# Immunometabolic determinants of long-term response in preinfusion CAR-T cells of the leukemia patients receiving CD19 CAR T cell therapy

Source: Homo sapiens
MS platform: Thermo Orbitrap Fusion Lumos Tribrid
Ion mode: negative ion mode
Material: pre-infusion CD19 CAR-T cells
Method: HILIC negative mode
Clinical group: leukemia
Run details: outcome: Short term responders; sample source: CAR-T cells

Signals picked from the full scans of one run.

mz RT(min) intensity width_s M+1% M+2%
248.973 0.03 1.6e7 3 2 -
116.933 0.03 6.1e5 10 - -
158.939 0.04 1.3e7 20 1 -
159.939 0.04 1.8e6 14 - -
161.914 0.04 1.8e6 4 - -
114.934 0.04 1.7e6 5 - -
134.895 0.04 1.0e6 18 - -
156.945 0.04 6.3e5 19 - -
191.020 0.04 4.0e5 20 7 -
94.981 0.04 3.5e5 12 - -
283.264 0.04 3.4e5 5 17 -
238.913 0.04 3.1e5 10 - -
121.030 0.05 3.4e5 3 - -
194.906 0.06 7.6e5 9 - -
119.017 0.07 7.1e5 3 - -
100.004 0.07 6.4e5 26 - -
115.040 0.07 6.1e5 3 - -
87.009 0.07 5.2e5 4 - -
75.009 0.07 4.7e5 4 - -
256.961 0.08 5.0e5 30 - -
232.925 0.09 8.9e5 44 - -
112.999 0.09 5.4e5 6 - -
114.020 0.09 3.7e5 30 - -
75.009 0.10 6.0e5 3 - -
72.993 0.12 4.6e5 46 - -
155.002 0.13 1.2e6 18 - -
134.047 0.13 1.0e6 36 - -
172.958 0.14 5.3e5 44 - -
112.986 0.15 8.3e6 13 - -
101.024 0.15 7.2e5 28 - -
115.040 0.15 7.0e5 12 - -
75.009 0.15 6.2e5 7 - -
121.030 0.15 5.8e5 11 - -
85.004 0.16 3.6e6 12 2 16
141.017 0.19 6.4e5 52 - -
202.090 0.19 3.7e5 9 - -
87.009 0.21 5.1e5 2 - -
112.999 0.23 5.0e5 15 - -
93.009 0.24 4.5e5 13 6 -
89.024 0.24 3.9e5 45 - -
